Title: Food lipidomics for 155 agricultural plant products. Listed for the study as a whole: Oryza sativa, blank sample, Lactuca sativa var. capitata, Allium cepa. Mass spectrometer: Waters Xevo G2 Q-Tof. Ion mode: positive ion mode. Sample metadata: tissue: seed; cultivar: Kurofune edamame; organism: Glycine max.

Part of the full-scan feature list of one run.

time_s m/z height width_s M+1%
190 798.5655 7.5e4 7 42
190 814.5615 8.1e3 6 56
190 780.5560 2.9e3 7 58
191 796.5501 3.2e4 5 47
191 820.5489 3.0e3 5 34
192 149.0231 1.1e4 9 6
192 279.1596 8.0e3 11 21
192 413.2653 4.4e3 9 36
192 167.0344 3.6e3 7 8
192 449.3373 3.5e3 8 -
192 436.3412 2.6e3 7 -
193 391.2835 1.3e5 8 27
193 801.5766 2.4e3 9 -
193 261.1483 2.3e3 6 -
195 738.5038 3.0e3 8 59
196 371.3152 8.7e3 8 22
196 597.4154 5.0e3 5 -
200 774.5625 2.1e4 10 49
200 744.5161 3.4e3 6 47
201 790.5580 3.0e3 6 -
202 798.5635 6.0e4 6 47
202 580.4555 2.8e4 6 -
202 383.3663 1.3e4 4 -
202 772.5532 6.3e3 8 -
204 593.4619 7.2e3 8 -
204 666.5298 4.4e3 10 -
204 714.5024 3.8e3 14 26
206 338.3409 1.7e5 5 26
209 600.4326 3.7e3 8 -
209 596.4730 2.5e3 8 -
210 874.5411 2.9e4 5 -
210 397.3821 2.1e4 6 -
212 419.3146 3.4e4 12 33
212 774.5628 1.1e4 6 -
212 668.5360 2.5e3 12 19
214 279.1617 2.9e3 19 -
215 724.4892 1.9e4 8 -
215 801.5795 5.0e3 8 -
215 568.4267 4.8e3 4 -
215 726.4995 2.7e3 8 -
215 416.3726 2.4e3 11 22
216 399.3450 8.8e3 12 31
220 778.5370 2.4e5 8 49
220 850.5419 8.6e4 8 -
220 833.5153 1.9e4 8 -
220 781.5450 6.4e3 6 -
220 740.5216 5.7e3 9 34
220 830.5504 4.8e3 11 45
220 416.3681 2.6e3 15 20
222 876.5582 1.1e5 11 -
222 433.3280 3.6e3 11 -
222 648.5196 2.8e3 11 -
226 726.5055 2.5e5 8 46
226 754.5367 2.3e4 8 45
226 597.4879 7.3e3 6 -
226 767.5324 5.4e3 12 -
226 956.7172 3.4e3 20 -
227 788.5410 3.1e4 8 -
227 615.4966 5.9e3 12 -
227 729.5117 3.6e3 12 -
227 651.5397 2.9e3 10 -
229 852.5579 3.1e5 6 49
229 835.5318 8.4e4 6 -
229 575.5031 2.8e4 10 44
231 780.5523 2.1e6 6 48
231 742.5364 9.3e3 8 76
234 702.5041 6.2e4 6 -
234 878.5720 4.8e4 6 51
234 768.5507 2.6e4 12 50
234 444.4009 7.5e3 16 -
236 764.5419 1.1e5 6 44
236 739.5081 8.3e4 6 -
236 427.3764 2.1e4 10 -
236 648.5190 1.1e4 10 -
236 958.7294 7.8e3 17 -
236 704.5103 6.2e3 10 -
238 728.5211 6.7e5 6 45
238 711.4950 3.2e4 6 50
238 599.5031 1.7e4 10 -
238 690.5142 2.3e3 14 -
240 756.5520 5.5e5 8 46
240 958.6422 1.5e4 10 54
240 790.5580 7.3e3 8 -
240 810.5709 5.1e3 10 -
242 782.5676 4.8e6 8 57
242 783.8696 4.2e4 6 -
242 744.5509 1.1e4 12 36
242 784.4866 1.0e4 14 -
244 854.5734 5.6e4 6 48
244 837.5461 1.7e4 6 -
244 840.6186 7.7e3 14 -
246 714.5053 5.3e4 8 47
246 782.4785 2.4e4 12 -
248 704.5193 3.6e5 6 44
248 742.5262 9.0e4 8 -
248 687.4941 2.6e4 6 -
248 575.5019 1.9e4 6 41
248 650.5302 1.5e4 8 -
248 771.5693 9.7e3 8 -
248 808.5812 3.9e3 13 -
